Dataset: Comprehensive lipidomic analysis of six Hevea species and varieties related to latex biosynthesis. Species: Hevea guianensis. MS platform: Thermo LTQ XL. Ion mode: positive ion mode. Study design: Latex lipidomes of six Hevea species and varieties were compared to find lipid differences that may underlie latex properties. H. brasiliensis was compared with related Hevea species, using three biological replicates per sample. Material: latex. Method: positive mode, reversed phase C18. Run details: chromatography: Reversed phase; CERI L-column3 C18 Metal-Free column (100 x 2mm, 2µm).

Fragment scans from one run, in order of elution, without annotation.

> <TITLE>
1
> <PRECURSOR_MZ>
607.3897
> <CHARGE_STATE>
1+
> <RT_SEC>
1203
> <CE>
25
{607.3913, 786}
{605.5504, 209}
{571.8281, 67}
{566.7535, 67}
{551.3276, 799}
{538.7628, 64}
{495.2646, 999}
{470.3568, 75}
{439.2015, 196}
{362.3262, 74}
{356.3368, 73}
{174.8964, 73}

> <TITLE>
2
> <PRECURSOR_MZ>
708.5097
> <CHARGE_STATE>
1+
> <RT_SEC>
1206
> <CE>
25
{708.5102, 213}
{663.4516, 999}
{607.3895, 500}
{551.3279, 419}
{495.2648, 248}
{372.6779, 15}
{240.8649, 15}
{133.9493, 14}
{131.8836, 12}
{126.0149, 16}
{113.8740, 15}

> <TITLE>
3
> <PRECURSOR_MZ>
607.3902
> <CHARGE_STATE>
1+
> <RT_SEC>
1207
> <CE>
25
{607.3871, 978}
{605.5588, 249}
{585.8773, 102}
{551.3268, 796}
{513.9427, 110}
{495.2640, 999}
{439.2029, 353}
{356.6892, 100}
{318.0743, 111}
{317.9321, 109}
{254.9503, 89}
{210.1772, 90}
{193.9540, 107}
{134.8400, 106}
{113.1084, 95}

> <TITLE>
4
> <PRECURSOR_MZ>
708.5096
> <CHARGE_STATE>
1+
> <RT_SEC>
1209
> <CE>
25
{708.5107, 192}
{663.4512, 999}
{618.3859, 21}
{607.3892, 529}
{605.8847, 24}
{596.7745, 20}
{551.3264, 384}
{495.2656, 264}
{318.1396, 21}
{280.8959, 20}
{231.2629, 19}
{223.9174, 19}
{197.8239, 19}
{175.9942, 23}
{160.0843, 20}

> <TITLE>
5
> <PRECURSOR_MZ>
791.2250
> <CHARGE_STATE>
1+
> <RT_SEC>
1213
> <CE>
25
{791.2255, 663}
{789.2083, 229}
{584.1945, 132}
{364.3897, 112}
{331.6544, 113}
{258.7922, 138}
{251.9829, 123}
{213.0551, 384}
{183.9446, 120}
{157.9956, 115}
{121.0279, 999}

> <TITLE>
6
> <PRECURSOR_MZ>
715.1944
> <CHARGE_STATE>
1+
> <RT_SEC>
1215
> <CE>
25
{697.1854, 999}
{665.2847, 114}
{631.4210, 125}
{597.3438, 119}
{530.0474, 108}
{395.9420, 125}
{383.7586, 110}
{226.2429, 112}
{166.1174, 103}
{160.8373, 107}
{125.8888, 96}
{121.0281, 827}

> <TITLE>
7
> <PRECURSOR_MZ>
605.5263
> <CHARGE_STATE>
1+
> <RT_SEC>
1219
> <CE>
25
{605.5273, 999}
{409.0766, 85}
{405.0311, 81}
{324.9637, 94}
{312.1384, 82}
{263.8526, 76}
{145.8397, 80}

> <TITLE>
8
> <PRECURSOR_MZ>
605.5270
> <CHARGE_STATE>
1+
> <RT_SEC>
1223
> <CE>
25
{605.5257, 999}
{591.3974, 169}
{501.8557, 199}
{428.4561, 143}
{244.7786, 186}
{165.0482, 185}
{146.0788, 173}
{131.8531, 176}
{122.9566, 170}
{115.8992, 176}

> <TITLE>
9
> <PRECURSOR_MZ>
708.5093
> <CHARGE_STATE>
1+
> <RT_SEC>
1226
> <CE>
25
{708.5154, 34}
{706.4572, 34}
{696.1226, 21}
{663.4506, 999}
{661.1530, 22}
{649.4396, 25}
{607.3889, 331}
{551.3271, 171}
{524.5707, 20}
{495.2627, 59}
{394.4170, 25}
{324.0959, 21}
{220.8618, 24}
{164.0628, 22}
{134.1559, 22}

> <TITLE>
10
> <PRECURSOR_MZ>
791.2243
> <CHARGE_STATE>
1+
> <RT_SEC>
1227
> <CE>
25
{791.2211, 999}
{789.2048, 296}
{704.6500, 145}
{613.4629, 144}
{575.3543, 147}
{548.6270, 128}
{474.4703, 131}
{418.9909, 143}
{408.5003, 125}
{368.0482, 136}
{311.2081, 124}
{279.0365, 135}
{254.2336, 120}
{213.0537, 435}
{121.0276, 886}
{113.0162, 130}

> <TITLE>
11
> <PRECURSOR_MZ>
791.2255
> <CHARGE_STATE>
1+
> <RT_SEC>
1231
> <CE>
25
{791.2243, 905}
{789.2151, 252}
{773.3198, 116}
{669.6898, 117}
{648.8159, 127}
{624.5673, 134}
{590.8547, 109}
{452.0673, 150}
{416.9656, 116}
{404.3430, 164}
{403.3559, 118}
{394.8976, 127}
{340.0421, 121}
{297.9170, 121}
{277.3067, 119}
{233.1147, 130}
{213.0536, 522}
{184.9693, 133}
{128.8811, 121}
{121.0277, 999}

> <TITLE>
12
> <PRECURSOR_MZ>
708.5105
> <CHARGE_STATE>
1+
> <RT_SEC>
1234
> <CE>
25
{663.4521, 999}
{655.8469, 65}
{607.3892, 475}
{593.3229, 77}
{551.3243, 272}
{495.2619, 132}
{486.4253, 72}
{431.7081, 67}
{407.3833, 62}
{397.8724, 64}
{379.2073, 72}
{311.9721, 68}
{182.2104, 60}
{147.8563, 75}
{138.9474, 76}

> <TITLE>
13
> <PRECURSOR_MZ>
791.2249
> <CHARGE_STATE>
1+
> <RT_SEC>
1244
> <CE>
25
{791.2249, 959}
{789.2108, 207}
{716.0257, 123}
{711.7830, 126}
{573.7903, 122}
{523.0853, 110}
{465.7982, 120}
{417.6513, 111}
{368.4391, 128}
{354.4185, 127}
{278.0166, 134}
{254.3193, 133}
{244.2323, 122}
{213.0528, 382}
{121.0278, 999}
{114.9820, 130}
{109.9838, 108}

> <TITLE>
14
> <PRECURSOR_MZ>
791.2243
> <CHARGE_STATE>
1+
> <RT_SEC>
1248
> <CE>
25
{791.2267, 919}
{789.2106, 384}
{752.8218, 119}
{721.6678, 152}
{542.1762, 120}
{459.0351, 119}
{430.3826, 127}
{417.7145, 128}
{314.0549, 123}
{308.9958, 138}
{287.8065, 125}
{281.1143, 123}
{267.7900, 111}
{221.8311, 117}
{213.0535, 525}
{210.9127, 131}
{121.0276, 999}

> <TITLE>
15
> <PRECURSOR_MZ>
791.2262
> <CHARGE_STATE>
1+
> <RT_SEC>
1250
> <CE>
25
{791.2242, 851}
{789.2015, 240}
{784.3705, 121}
{697.1782, 170}
{675.4672, 115}
{557.7722, 106}
{399.0684, 119}
{367.8404, 118}
{365.7882, 125}
{363.9043, 113}
{332.9345, 111}
{315.8639, 128}
{284.1537, 145}
{236.1011, 126}
{213.0532, 330}
{121.0277, 999}

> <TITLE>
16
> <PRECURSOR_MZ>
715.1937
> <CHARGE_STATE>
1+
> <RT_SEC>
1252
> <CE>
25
{697.1811, 999}
{671.2388, 122}
{611.2716, 124}
{579.0244, 123}
{551.4915, 217}
{531.6343, 121}
{509.7134, 121}
{465.2386, 114}
{441.3217, 201}
{251.9016, 122}
{195.7775, 121}
{190.8957, 130}
{121.9872, 119}
{121.0278, 850}
{114.9024, 122}

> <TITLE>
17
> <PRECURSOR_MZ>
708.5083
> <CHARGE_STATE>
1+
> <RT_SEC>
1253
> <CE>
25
{676.7430, 280}
{663.4548, 999}
{607.3852, 559}
{551.3217, 782}
{512.0352, 324}
{495.2672, 359}
{456.7162, 340}
{377.0097, 291}
{337.7889, 289}
{162.1171, 291}
{158.0675, 260}
{157.9595, 275}

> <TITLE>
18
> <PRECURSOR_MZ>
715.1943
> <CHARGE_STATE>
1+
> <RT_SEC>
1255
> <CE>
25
{697.1828, 990}
{669.3682, 134}
{621.0889, 152}
{582.1101, 143}
{504.0000, 177}
{496.5648, 140}
{400.3327, 145}
{317.9633, 160}
{286.3073, 142}
{121.0279, 999}
{116.9543, 126}
{116.8363, 133}
{113.0323, 165}

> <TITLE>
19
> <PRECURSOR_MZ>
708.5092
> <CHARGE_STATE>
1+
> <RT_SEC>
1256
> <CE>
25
{691.1493, 299}
{663.4567, 999}
{607.3839, 552}
{551.3524, 347}
{495.2771, 460}
{482.5213, 308}
{420.9268, 328}
{298.0357, 304}
{246.3000, 317}
{199.0952, 282}
{135.9540, 310}

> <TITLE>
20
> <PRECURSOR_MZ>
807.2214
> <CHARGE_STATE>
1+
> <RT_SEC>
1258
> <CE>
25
{789.2112, 941}
{588.2180, 221}
{564.2401, 218}
{453.9444, 228}
{344.7797, 196}
{295.3372, 168}
{226.1625, 187}
{213.0537, 999}
{171.0725, 195}
{151.9443, 172}

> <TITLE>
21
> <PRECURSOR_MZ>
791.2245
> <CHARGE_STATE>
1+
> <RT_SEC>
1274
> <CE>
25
{791.2239, 999}
{789.2095, 248}
{751.5058, 136}
{678.7018, 121}
{621.9209, 105}
{564.4449, 110}
{432.8639, 123}
{371.9528, 115}
{329.3758, 117}
{222.1660, 119}
{213.0536, 571}
{168.1681, 92}
{134.0910, 106}
{121.0276, 779}
{111.9781, 113}

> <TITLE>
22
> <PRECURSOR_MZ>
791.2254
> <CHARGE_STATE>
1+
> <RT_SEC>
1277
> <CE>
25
{791.2228, 979}
{789.2174, 325}
{697.1817, 313}
{689.7421, 119}
{602.9250, 113}
{475.2380, 117}
{386.7362, 119}
{328.3805, 111}
{213.0541, 418}
{189.9299, 107}
{121.0276, 999}

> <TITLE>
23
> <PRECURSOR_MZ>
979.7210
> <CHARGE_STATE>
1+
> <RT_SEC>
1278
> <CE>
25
{749.5145, 888}
{633.9431, 741}
{588.5387, 800}
{556.5763, 695}
{485.1451, 848}
{377.7841, 735}
{367.4027, 814}
{319.9227, 749}
{259.0704, 802}
{220.8392, 999}
{219.7832, 797}
{145.0138, 767}
{126.9438, 700}

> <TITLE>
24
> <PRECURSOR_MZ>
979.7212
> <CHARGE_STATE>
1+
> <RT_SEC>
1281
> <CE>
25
{834.8502, 858}
{715.4075, 792}
{706.0258, 943}
{612.9272, 860}
{538.3997, 815}
{315.0112, 867}
{306.7393, 955}
{305.8185, 907}
{293.2325, 878}
{284.1154, 999}
{270.2473, 849}
{167.9060, 911}
{134.8588, 839}

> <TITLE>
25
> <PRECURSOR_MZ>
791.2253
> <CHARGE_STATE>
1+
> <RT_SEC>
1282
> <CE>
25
{791.2222, 999}
{789.2067, 309}
{442.1560, 132}
{365.6582, 134}
{325.3602, 119}
{213.0535, 464}
{144.1430, 112}
{121.0279, 810}

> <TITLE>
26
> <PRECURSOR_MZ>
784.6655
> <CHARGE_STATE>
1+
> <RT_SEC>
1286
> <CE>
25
{782.8414, 999}
{665.1054, 652}
{327.7898, 836}
{233.9615, 656}
{225.0056, 638}
{207.8680, 758}
{164.2084, 604}
{103.0678, 631}

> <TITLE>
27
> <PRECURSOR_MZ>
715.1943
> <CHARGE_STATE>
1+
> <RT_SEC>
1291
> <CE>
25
{697.1854, 999}
{475.3146, 115}
{330.1697, 124}
{319.9147, 114}
{177.0880, 121}
{153.9841, 111}
{148.0780, 105}
{121.0278, 684}

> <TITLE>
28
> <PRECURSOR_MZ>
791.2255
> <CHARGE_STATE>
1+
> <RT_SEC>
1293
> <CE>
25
{791.2213, 999}
{789.2043, 228}
{782.2592, 122}
{697.1668, 146}
{588.0949, 151}
{550.0284, 121}
{544.4498, 117}
{478.0060, 108}
{409.9152, 102}
{286.3156, 115}
{282.7098, 115}
{271.9850, 112}
{213.0534, 599}
{175.0820, 137}
{166.9512, 137}
{121.0277, 974}

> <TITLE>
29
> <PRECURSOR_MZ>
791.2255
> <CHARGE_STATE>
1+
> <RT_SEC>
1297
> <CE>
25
{791.2206, 999}
{789.2045, 310}
{747.4977, 117}
{735.7561, 113}
{532.7388, 129}
{418.1777, 113}
{385.8200, 110}
{276.7933, 103}
{213.0537, 451}
{181.0763, 114}
{160.9012, 103}
{145.1680, 98}
{121.0276, 904}
{112.0286, 99}

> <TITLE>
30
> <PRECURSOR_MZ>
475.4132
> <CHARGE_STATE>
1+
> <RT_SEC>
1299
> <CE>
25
{361.1622, 756}
{322.7520, 743}
{320.3034, 745}
{271.0689, 666}
{271.0393, 697}
{260.7924, 944}
{258.2780, 677}
{246.7217, 768}
{237.9606, 760}
{207.0634, 810}
{149.0596, 999}
{127.9943, 659}

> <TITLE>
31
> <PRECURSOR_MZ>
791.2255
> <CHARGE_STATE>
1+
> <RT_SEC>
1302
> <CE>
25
{791.2220, 986}
{789.2065, 264}
{764.5626, 160}
{722.9031, 135}
{517.6664, 117}
{455.2374, 113}
{357.2057, 142}
{296.9018, 131}
{213.0544, 523}
{193.8995, 125}
{121.0276, 999}
{106.0918, 112}

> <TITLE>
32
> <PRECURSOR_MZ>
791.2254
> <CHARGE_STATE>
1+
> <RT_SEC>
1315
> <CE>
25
{791.2202, 999}
{789.2056, 294}
{697.1815, 128}
{551.5599, 100}
{505.8751, 86}
{457.7390, 103}
{300.8718, 112}
{213.0537, 548}
{189.9388, 99}
{176.8070, 79}
{159.8543, 78}
{126.8939, 83}
{121.9753, 99}
{121.0278, 925}
{104.8716, 99}

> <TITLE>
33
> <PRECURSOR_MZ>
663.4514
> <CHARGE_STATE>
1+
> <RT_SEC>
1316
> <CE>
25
{663.4555, 653}
{607.3864, 976}
{551.3257, 999}
{505.1234, 234}
{495.2663, 704}
{457.4366, 227}
{191.0090, 254}
{169.8440, 208}
{113.9640, 264}

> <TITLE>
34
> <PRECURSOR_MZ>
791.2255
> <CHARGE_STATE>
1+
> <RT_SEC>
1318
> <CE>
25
{791.2256, 986}
{789.2094, 341}
{783.0137, 104}
{279.8048, 110}
{253.2630, 104}
{213.0539, 697}
{203.8435, 109}
{170.1747, 105}
{121.0277, 999}

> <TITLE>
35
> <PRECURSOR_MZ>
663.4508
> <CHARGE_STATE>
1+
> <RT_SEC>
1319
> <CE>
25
{663.4553, 843}
{607.3890, 618}
{551.3272, 720}
{495.2652, 999}
{245.9322, 228}
{119.8928, 216}
{109.9056, 217}

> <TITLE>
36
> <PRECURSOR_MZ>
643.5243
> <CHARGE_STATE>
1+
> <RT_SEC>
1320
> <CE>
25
{643.5277, 999}
{557.0756, 109}
{521.8110, 140}
{448.6558, 119}
{328.3144, 118}
{323.9664, 123}
{321.0500, 129}
{270.8431, 121}
{255.0082, 105}
{216.8144, 125}
{184.9711, 107}
{175.9397, 107}
{134.1743, 112}

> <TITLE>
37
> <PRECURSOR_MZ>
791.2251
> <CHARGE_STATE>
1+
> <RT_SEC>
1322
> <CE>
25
{791.2243, 999}
{789.2020, 284}
{697.1737, 116}
{598.6764, 91}
{302.3672, 99}
{274.0822, 93}
{273.1653, 81}
{213.0544, 472}
{121.0276, 940}

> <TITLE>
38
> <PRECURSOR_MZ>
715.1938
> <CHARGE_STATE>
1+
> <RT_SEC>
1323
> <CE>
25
{697.1818, 999}
{540.7886, 126}
{503.5643, 103}
{443.8326, 128}
{369.2741, 121}
{179.0718, 99}
{147.0980, 112}
{142.8200, 106}
{130.1635, 106}
{121.0281, 837}

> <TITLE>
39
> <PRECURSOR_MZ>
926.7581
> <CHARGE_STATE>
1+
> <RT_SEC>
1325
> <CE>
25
{908.8201, 870}
{838.0514, 948}
{796.2579, 834}
{393.1157, 999}
{247.8479, 834}
{159.0445, 914}
{151.0916, 964}

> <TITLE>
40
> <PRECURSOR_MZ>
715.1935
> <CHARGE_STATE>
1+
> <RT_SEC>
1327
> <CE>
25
{697.1832, 936}
{375.6637, 164}
{332.0172, 136}
{322.3769, 111}
{201.2095, 135}
{175.0118, 138}
{121.0279, 999}

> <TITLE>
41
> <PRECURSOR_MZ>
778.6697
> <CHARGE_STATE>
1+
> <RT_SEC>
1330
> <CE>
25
{416.0035, 999}
{394.7068, 899}
{342.0808, 924}
{269.1078, 964}
{173.1452, 866}

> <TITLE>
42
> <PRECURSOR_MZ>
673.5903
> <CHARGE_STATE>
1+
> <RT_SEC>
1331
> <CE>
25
{673.5889, 999}
{470.0993, 151}
{457.0657, 137}
{279.0610, 136}
{233.2744, 238}
{219.1770, 181}

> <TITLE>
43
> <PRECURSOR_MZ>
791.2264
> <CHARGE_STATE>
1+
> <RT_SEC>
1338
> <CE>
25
{791.2241, 999}
{789.2132, 273}
{697.1946, 120}
{646.3323, 85}
{644.6762, 81}
{429.7746, 99}
{409.1011, 106}
{400.1858, 94}
{355.7586, 82}
{307.8506, 95}
{277.7817, 103}
{213.0538, 416}
{136.8544, 84}
{133.0571, 78}
{121.0277, 854}

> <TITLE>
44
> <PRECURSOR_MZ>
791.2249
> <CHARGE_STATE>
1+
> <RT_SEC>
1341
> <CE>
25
{791.2239, 999}
{789.6179, 361}
{789.2072, 322}
{740.5530, 91}
{478.5270, 83}
{448.2864, 85}
{404.7029, 92}
{326.2878, 80}
{307.7814, 90}
{213.0540, 442}
{185.0864, 75}
{121.0276, 728}

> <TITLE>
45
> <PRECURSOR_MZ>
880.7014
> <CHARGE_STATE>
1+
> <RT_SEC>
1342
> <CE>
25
{840.2108, 999}
{806.6801, 888}
{693.8926, 744}
{690.1907, 813}
{519.7582, 766}
{485.9491, 811}
{276.3296, 693}
{150.1391, 840}
{105.1422, 901}

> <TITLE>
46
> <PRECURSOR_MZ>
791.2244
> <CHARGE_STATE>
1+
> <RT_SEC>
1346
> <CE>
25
{791.2247, 999}
{789.6110, 481}
{789.2073, 187}
{526.9014, 95}
{513.1214, 96}
{461.8413, 83}
{391.2124, 86}
{368.8399, 114}
{343.9396, 108}
{283.0408, 91}
{280.0425, 90}
{237.2126, 98}
{213.0536, 602}
{192.9905, 106}
{164.9651, 90}
{121.0275, 968}
{114.8759, 99}
{103.9735, 93}

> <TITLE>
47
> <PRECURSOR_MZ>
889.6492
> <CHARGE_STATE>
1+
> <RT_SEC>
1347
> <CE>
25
{889.6500, 999}
{675.8861, 41}
{673.3237, 36}
{664.0140, 34}
{658.5696, 35}
{487.7336, 36}
{480.9019, 37}
{478.0882, 37}
{243.9852, 35}
{203.1490, 39}
{170.8315, 37}
{126.9419, 43}
{117.1189, 41}

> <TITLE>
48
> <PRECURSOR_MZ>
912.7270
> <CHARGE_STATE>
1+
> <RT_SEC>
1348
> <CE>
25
{825.4985, 844}
{630.9959, 860}
{548.1400, 913}
{525.8268, 865}
{483.9978, 825}
{481.3618, 999}
{465.5401, 820}
{350.8720, 906}
{331.0938, 867}
{211.0699, 886}
{164.7960, 755}
{154.1752, 719}
{130.9389, 773}
{120.1609, 759}
{118.9655, 777}

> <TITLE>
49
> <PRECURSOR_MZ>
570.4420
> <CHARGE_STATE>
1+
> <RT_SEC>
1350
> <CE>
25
{570.4417, 999}
{454.2980, 44}
{430.8479, 40}
{364.2766, 158}
{356.9578, 41}
{350.4317, 35}
{251.8821, 40}
{223.1440, 47}
{175.1593, 33}
{162.8174, 35}
{144.0279, 35}

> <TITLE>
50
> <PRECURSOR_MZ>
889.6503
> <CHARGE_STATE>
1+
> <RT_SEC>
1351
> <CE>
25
{889.6492, 999}
{657.5233, 60}
{541.3943, 77}
{483.4158, 60}
{441.9116, 63}
{383.9922, 69}
{330.6670, 56}
{153.0162, 58}
{113.1432, 56}
{102.9964, 64}

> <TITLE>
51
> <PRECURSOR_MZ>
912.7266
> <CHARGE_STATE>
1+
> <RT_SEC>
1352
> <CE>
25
{775.0831, 999}
{530.8577, 930}
{519.7797, 848}
{488.0839, 891}
{275.8062, 840}
{214.2469, 754}
{204.1742, 825}
{158.1577, 946}

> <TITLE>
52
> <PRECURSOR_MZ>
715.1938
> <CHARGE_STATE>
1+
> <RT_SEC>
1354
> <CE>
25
{697.1832, 769}
{550.7968, 116}
{550.7122, 94}
{495.0314, 118}
{486.7360, 103}
{380.2343, 96}
{197.1727, 98}
{131.0352, 114}
{121.0279, 999}

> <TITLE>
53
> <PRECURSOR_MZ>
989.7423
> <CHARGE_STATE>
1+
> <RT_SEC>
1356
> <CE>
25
{989.7347, 999}
{887.2419, 175}
{876.0616, 144}
{633.5909, 183}
{543.3112, 155}
{514.1915, 137}
{489.9420, 156}
{467.6717, 153}
{454.8127, 164}
{321.9625, 166}
{305.2463, 188}
{272.7436, 170}
{172.8483, 159}
{134.9723, 170}

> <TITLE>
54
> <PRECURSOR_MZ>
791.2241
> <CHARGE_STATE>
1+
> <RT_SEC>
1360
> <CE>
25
{791.2224, 881}
{789.6187, 276}
{789.2148, 305}
{644.9127, 92}
{377.0011, 99}
{213.0534, 623}
{206.9728, 96}
{121.0277, 999}

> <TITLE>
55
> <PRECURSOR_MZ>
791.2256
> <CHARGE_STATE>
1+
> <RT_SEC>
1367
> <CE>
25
{791.2231, 999}
{789.6177, 149}
{789.2111, 259}
{753.0636, 94}
{725.1128, 100}
{520.2477, 77}
{404.0827, 94}
{367.8285, 100}
{272.9309, 82}
{259.8954, 105}
{213.0539, 530}
{205.9226, 81}
{200.1062, 92}
{184.9942, 104}
{167.9112, 103}
{122.1230, 82}
{121.0278, 721}

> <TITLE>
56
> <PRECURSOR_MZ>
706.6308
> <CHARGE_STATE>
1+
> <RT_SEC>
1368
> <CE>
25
{706.6332, 999}
{691.0035, 86}
{342.7422, 77}
{322.1684, 83}
{299.0856, 97}
{271.9734, 85}
{189.2377, 80}
{173.1381, 92}

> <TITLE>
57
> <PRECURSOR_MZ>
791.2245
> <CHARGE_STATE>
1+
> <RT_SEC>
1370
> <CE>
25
{791.2247, 999}
{789.2051, 228}
{787.8950, 100}
{697.1731, 112}
{527.1566, 106}
{492.7706, 132}
{444.2661, 105}
{413.1528, 109}
{409.1069, 142}
{383.4376, 119}
{350.8585, 104}
{338.7035, 108}
{320.2889, 109}
{300.9830, 110}
{213.0536, 456}
{207.9918, 103}
{148.9801, 97}
{121.0278, 993}

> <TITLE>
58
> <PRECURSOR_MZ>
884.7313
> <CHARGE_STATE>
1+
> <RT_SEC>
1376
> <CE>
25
{697.1757, 297}
{574.3959, 310}
{307.1072, 247}
{245.1875, 227}
{213.0536, 862}
{172.1708, 234}
{151.8645, 259}
{150.1044, 267}
{141.9662, 244}
{130.9490, 237}
{121.0278, 999}

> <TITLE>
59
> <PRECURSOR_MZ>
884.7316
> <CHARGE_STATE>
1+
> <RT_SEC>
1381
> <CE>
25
{870.3271, 276}
{697.1750, 330}
{676.9575, 316}
{565.2427, 290}
{450.2416, 275}
{450.1445, 275}
{377.2191, 273}
{367.0403, 270}
{213.0538, 999}
{121.0276, 885}
{108.8785, 223}
{107.9757, 255}

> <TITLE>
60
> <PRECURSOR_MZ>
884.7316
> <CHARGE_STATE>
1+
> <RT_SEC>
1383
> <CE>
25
{697.1767, 326}
{660.2509, 246}
{542.7176, 236}
{493.5705, 206}
{468.3210, 223}
{444.7104, 233}
{428.8947, 248}
{409.3012, 216}
{398.2894, 185}
{397.3792, 330}
{350.7094, 230}
{255.9753, 188}
{241.9577, 230}
{213.0542, 622}
{204.8420, 236}
{198.9669, 240}
{182.8594, 194}
{168.0637, 259}
{134.1652, 213}
{126.0562, 253}
{123.0265, 204}
{121.0279, 999}

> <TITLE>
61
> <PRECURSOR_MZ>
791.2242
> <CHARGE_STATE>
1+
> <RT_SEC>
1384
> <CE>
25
{791.2246, 999}
{789.6130, 162}
{789.2162, 220}
{697.1927, 128}
{473.4878, 97}
{434.3532, 93}
{327.3040, 89}
{294.1906, 107}
{253.0053, 88}
{213.0536, 542}
{141.0892, 107}
{140.1079, 81}
{121.0276, 821}

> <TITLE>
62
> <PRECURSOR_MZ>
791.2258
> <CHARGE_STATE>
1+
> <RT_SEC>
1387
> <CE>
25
{791.2251, 975}
{789.6079, 216}
{789.2119, 442}
{697.1899, 238}
{645.3448, 106}
{637.5714, 94}
{627.9824, 107}
{568.6185, 98}
{468.0847, 139}
{257.9303, 98}
{213.0542, 652}
{168.8251, 152}
{121.0278, 999}
{119.9092, 107}
{108.8929, 95}
{105.0360, 82}

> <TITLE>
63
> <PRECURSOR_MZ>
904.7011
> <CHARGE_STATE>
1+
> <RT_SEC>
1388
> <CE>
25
{904.6964, 999}
{873.4368, 53}
{731.9169, 55}
{655.1060, 49}
{621.4948, 53}
{593.6604, 51}
{430.9093, 45}
{298.0805, 47}
{224.1490, 45}
{184.2354, 55}
